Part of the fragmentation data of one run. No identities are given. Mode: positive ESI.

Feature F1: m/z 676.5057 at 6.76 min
101.0899 [0.031]; 115.0695 [0.042]; 115.1081 [0.122]; 117.0852 [0.228]; 173.1507 [0.176]; 175.1281 [0.257]; 231.1943 [0.047]; 233.1692 [0.074]; 291.2149 [0.078]; 337.1040 [0.387]; 338.1161 [0.040]; 365.1359 [1.000]; 366.1381 [0.113]

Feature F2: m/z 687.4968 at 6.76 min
87.0382 [0.165]; 99.0759 [0.198]; 101.0894 [0.146]; 115.1061 [0.211]; 117.0865 [1.000]; 137.1010 [0.214]; 166.1241 [0.366]; 173.1501 [0.395]; 175.1301 [0.834]; 185.1285 [0.183]; 204.1507 [0.199]; 214.1537 [0.248]; 233.1740 [0.304]; 291.2142 [0.209]

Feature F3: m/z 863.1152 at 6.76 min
117.0869 [0.703]; 157.0997 [0.562]; 175.1319 [0.908]; 186.1204 [1.000]; 215.1434 [0.637]; 233.1744 [0.628]; 244.1634 [0.849]; 273.1842 [0.991]; 302.2060 [0.907]; 331.2227 [0.568]; 389.2503 [0.637]; 447.2924 [0.578]; 621.4190 [0.755]; 679.4542 [0.592]

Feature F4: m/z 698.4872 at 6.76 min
117.0861 [0.071]; 186.1249 [0.070]; 267.1730 [0.092]; 272.1907 [0.065]; 305.8727 [0.058]; 380.2591 [0.103]; 409.7690 [0.061]; 438.2822 [0.094]; 438.8022 [0.050]; 495.3195 [0.060]; 679.4635 [0.056]; 696.0334 [0.053]; 696.5045 [0.129]; 698.4844 [1.000]

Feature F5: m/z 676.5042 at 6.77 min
101.0913 [0.045]; 115.0700 [0.042]; 115.1061 [0.252]; 117.0855 [0.240]; 173.1497 [0.272]; 174.1539 [0.049]; 175.1311 [0.255]; 233.1738 [0.143]; 291.2168 [0.055]; 337.1046 [0.529]; 338.1099 [0.054]; 349.2553 [0.043]; 365.1336 [1.000]; 366.1398 [0.153]

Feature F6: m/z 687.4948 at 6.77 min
99.0763 [0.210]; 101.0902 [0.186]; 108.0807 [0.388]; 115.0709 [0.279]; 115.1064 [0.218]; 117.0857 [1.000]; 137.1024 [0.359]; 166.1249 [0.247]; 173.1513 [0.423]; 175.1304 [0.423]; 176.1335 [0.187]; 185.1312 [0.203]; 233.1730 [0.556]; 243.1743 [0.243]

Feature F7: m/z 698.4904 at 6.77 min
214.1490 [0.057]; 233.1743 [0.045]; 244.1651 [0.050]; 325.2170 [0.069]; 380.7419 [0.043]; 389.2539 [0.064]; 409.2684 [0.047]; 438.2899 [0.055]; 447.2885 [0.060]; 467.3054 [0.048]; 525.3491 [0.041]; 696.0056 [0.079]; 696.5094 [0.063]; 698.4861 [1.000]

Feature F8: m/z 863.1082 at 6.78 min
117.0856 [0.742]; 157.0990 [0.455]; 157.1179 [0.433]; 175.1306 [0.643]; 186.1223 [0.381]; 215.1440 [0.693]; 244.1640 [0.966]; 273.1857 [1.000]; 302.2080 [0.808]; 331.2265 [0.615]; 360.2509 [0.509]; 447.2966 [0.469]; 505.3398 [0.493]; 737.5030 [0.469]

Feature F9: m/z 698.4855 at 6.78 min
115.0700 [0.056]; 173.1570 [0.041]; 175.1315 [0.042]; 186.1181 [0.046]; 215.1442 [0.047]; 233.1691 [0.061]; 243.1736 [0.044]; 267.1755 [0.044]; 269.2446 [0.062]; 305.8773 [0.053]; 467.3143 [0.039]; 696.0167 [0.069]; 696.5216 [0.053]; 698.4868 [1.000]

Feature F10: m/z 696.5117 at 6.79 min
81.0247 [0.518]; 99.0717 [0.438]; 115.0714 [1.000]; 115.1069 [0.474]; 117.0868 [0.807]; 215.1453 [0.465]; 243.1688 [0.447]; 269.2464 [0.746]; 313.2032 [0.482]; 409.2631 [0.535]; 467.3067 [0.947]; 467.8089 [0.807]; 554.3724 [0.798]; 696.5081 [0.728]

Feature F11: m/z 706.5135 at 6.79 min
115.1036 [0.125]; 117.0895 [0.175]; 137.1009 [0.118]; 166.1220 [0.136]; 173.1469 [0.166]; 175.1271 [0.161]; 227.2015 [0.126]; 233.1741 [0.171]; 283.2588 [0.219]; 365.1357 [1.000]; 366.1326 [0.298]; 702.4833 [0.094]; 703.4993 [0.145]; 704.5013 [0.104]

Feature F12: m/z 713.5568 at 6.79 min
117.0870 [0.125]; 175.1326 [0.068]; 233.1754 [0.093]; 281.2443 [0.085]; 505.3368 [0.061]; 621.4274 [0.080]; 622.4553 [0.064]; 710.0025 [0.066]; 710.5997 [0.068]; 710.7949 [0.066]; 711.1378 [0.085]; 711.5736 [0.213]; 711.6243 [0.132]; 713.5577 [1.000]

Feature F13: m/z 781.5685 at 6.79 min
87.0366 [0.137]; 99.0741 [0.205]; 108.0809 [0.226]; 115.0694 [0.233]; 117.0859 [1.000]; 137.1006 [0.332]; 157.1175 [0.184]; 166.1252 [0.343]; 175.1310 [0.752]; 195.1436 [0.211]; 233.1737 [0.810]; 291.2129 [0.226]; 349.2738 [0.171]; 599.4288 [0.129]

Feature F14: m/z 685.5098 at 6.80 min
87.0381 [0.273]; 99.0746 [0.240]; 108.0803 [0.341]; 115.0706 [0.332]; 115.1069 [0.249]; 117.0851 [0.849]; 137.1015 [0.503]; 157.1185 [0.306]; 166.1246 [0.271]; 173.1525 [0.427]; 175.1292 [1.000]; 214.1544 [0.256]; 233.1732 [0.523]; 243.1756 [0.264]

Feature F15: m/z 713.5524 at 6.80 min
99.0747 [0.040]; 101.0846 [0.037]; 173.1504 [0.043]; 177.1090 [0.044]; 215.1441 [0.055]; 233.1750 [0.058]; 273.1826 [0.046]; 281.2446 [0.085]; 291.2092 [0.039]; 427.2949 [0.047]; 710.4752 [0.037]; 711.4564 [0.046]; 711.5723 [0.173]; 713.5545 [1.000]

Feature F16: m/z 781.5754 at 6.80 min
99.0773 [0.103]; 101.0915 [0.166]; 108.0796 [0.115]; 115.0703 [0.196]; 117.0858 [1.000]; 157.1188 [0.128]; 159.1313 [0.153]; 166.1255 [0.189]; 175.1298 [0.903]; 233.1726 [0.463]; 269.2463 [0.099]; 291.2218 [0.128]; 349.2590 [0.110]; 349.7648 [0.124]

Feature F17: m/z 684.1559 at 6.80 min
108.0809 [0.642]; 115.0706 [0.524]; 117.0865 [1.000]; 137.1057 [0.338]; 166.1255 [0.390]; 173.1503 [0.446]; 175.1306 [0.953]; 233.1728 [0.677]; 366.1345 [0.271]; 367.1414 [0.308]; 680.4813 [0.431]; 680.9801 [0.347]; 681.4783 [0.377]; 681.5627 [0.345]

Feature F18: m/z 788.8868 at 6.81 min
99.0751 [0.214]; 108.0825 [0.203]; 115.0708 [0.508]; 117.0866 [1.000]; 137.1037 [0.673]; 157.1187 [0.257]; 166.1273 [0.508]; 175.1258 [0.354]; 176.1351 [0.319]; 195.1446 [0.238]; 195.8024 [0.303]; 244.1676 [0.203]; 291.2148 [0.281]; 447.2917 [0.200]

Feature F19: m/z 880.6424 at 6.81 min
87.0382 [0.369]; 99.0747 [0.347]; 108.0821 [0.309]; 115.0703 [0.387]; 117.0859 [1.000]; 137.1039 [0.256]; 157.1170 [0.328]; 159.1355 [0.253]; 175.1286 [0.659]; 195.1469 [0.356]; 233.1735 [0.925]; 262.1919 [0.531]; 291.2135 [0.459]; 349.2560 [0.416]

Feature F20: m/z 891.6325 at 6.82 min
115.0690 [0.339]; 117.0861 [0.351]; 299.0580 [0.661]; 355.0686 [0.958]; 356.0707 [0.462]; 359.0254 [0.378]; 371.1004 [1.000]; 429.0875 [0.466]; 430.0927 [0.466]; 445.1115 [0.375]; 447.2955 [0.351]; 677.4372 [0.312]; 887.5923 [0.384]; 888.0960 [0.288]

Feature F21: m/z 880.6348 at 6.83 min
99.0749 [0.537]; 101.0911 [0.460]; 115.0700 [0.686]; 117.0876 [0.769]; 157.1189 [0.512]; 159.1347 [0.350]; 166.1232 [0.350]; 175.1314 [1.000]; 204.1489 [0.377]; 233.1699 [0.862]; 262.1941 [0.537]; 291.2122 [0.386]; 320.2356 [0.311]; 349.2567 [0.267]

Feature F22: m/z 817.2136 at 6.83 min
117.0870 [0.344]; 221.0819 [0.202]; 233.1718 [0.207]; 239.0932 [0.256]; 240.0959 [0.186]; 281.0445 [0.160]; 299.0575 [0.442]; 300.0538 [0.160]; 355.0663 [1.000]; 356.0656 [0.398]; 357.0682 [0.158]; 415.0310 [0.266]; 429.0949 [0.165]; 503.1169 [0.227]

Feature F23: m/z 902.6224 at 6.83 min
81.0242 [0.073]; 101.0919 [0.041]; 233.1738 [0.062]; 237.1294 [0.047]; 293.2023 [0.039]; 619.3804 [0.047]; 736.5105 [0.040]; 794.4014 [0.046]; 894.7540 [0.048]; 899.1712 [0.039]; 899.6277 [0.051]; 900.1480 [0.083]; 900.6144 [0.062]; 902.6244 [1.000]

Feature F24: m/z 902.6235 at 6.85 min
115.0704 [0.029]; 117.0846 [0.043]; 186.1241 [0.055]; 194.1299 [0.031]; 233.1715 [0.046]; 376.2635 [0.032]; 447.2880 [0.042]; 680.4607 [0.037]; 795.5478 [0.028]; 899.6667 [0.046]; 899.9586 [0.067]; 900.2848 [0.062]; 900.6353 [0.096]; 902.6187 [1.000]

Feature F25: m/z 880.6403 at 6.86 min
101.0913 [0.288]; 108.0805 [0.385]; 115.0701 [0.467]; 117.0865 [0.661]; 137.1014 [0.425]; 157.1169 [0.410]; 175.1302 [0.999]; 195.1448 [0.433]; 204.1515 [0.323]; 224.1688 [0.225]; 233.1736 [1.000]; 262.1929 [0.397]; 291.2157 [0.627]; 320.2367 [0.347]

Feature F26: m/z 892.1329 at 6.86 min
117.0842 [0.499]; 157.1000 [0.533]; 157.1125 [0.452]; 175.1293 [0.544]; 186.1226 [0.591]; 206.1331 [0.421]; 215.1444 [0.764]; 244.1674 [0.568]; 273.1863 [1.000]; 302.2045 [0.807]; 563.3735 [0.427]; 737.4960 [0.544]; 853.5821 [0.516]; 888.0945 [0.501]

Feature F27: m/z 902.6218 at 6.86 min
233.1732 [0.023]; 389.2511 [0.041]; 447.2985 [0.022]; 621.4138 [0.030]; 679.4626 [0.023]; 795.5392 [0.033]; 870.5302 [0.025]; 899.1212 [0.027]; 899.6635 [0.025]; 899.7475 [0.033]; 900.1464 [0.081]; 900.2861 [0.026]; 900.6489 [0.103]; 902.6205 [1.000]

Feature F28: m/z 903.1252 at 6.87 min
117.0841 [0.038]; 175.1247 [0.031]; 215.1438 [0.050]; 283.2614 [0.062]; 293.2001 [0.047]; 447.2940 [0.030]; 563.3652 [0.033]; 853.6079 [0.037]; 899.6338 [0.063]; 900.1545 [0.143]; 900.6495 [0.134]; 901.1468 [0.094]; 901.6162 [0.224]; 903.1276 [1.000]

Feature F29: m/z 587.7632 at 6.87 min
99.0738 [0.098]; 108.0795 [1.000]; 115.0703 [0.203]; 116.0747 [0.120]; 117.0866 [0.499]; 137.1021 [0.268]; 166.1245 [0.159]; 175.1281 [0.571]; 233.1736 [0.270]; 291.2159 [0.146]; 292.2225 [0.157]; 349.2560 [0.120]; 483.3533 [0.118]; 586.0495 [0.318]

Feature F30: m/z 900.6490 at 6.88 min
99.0761 [0.252]; 117.0875 [0.472]; 233.1757 [0.346]; 244.1641 [0.434]; 255.2314 [0.321]; 264.1886 [0.415]; 273.1955 [0.258]; 429.2680 [0.258]; 448.2970 [0.258]; 679.4647 [0.321]; 768.5225 [0.258]; 795.5380 [0.421]; 897.6587 [0.321]; 900.6478 [1.000]

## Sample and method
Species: Homo sapiens
Mass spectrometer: maXis
Material: skin
Clinical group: healthy
Title: DrugMetabolism
Tags: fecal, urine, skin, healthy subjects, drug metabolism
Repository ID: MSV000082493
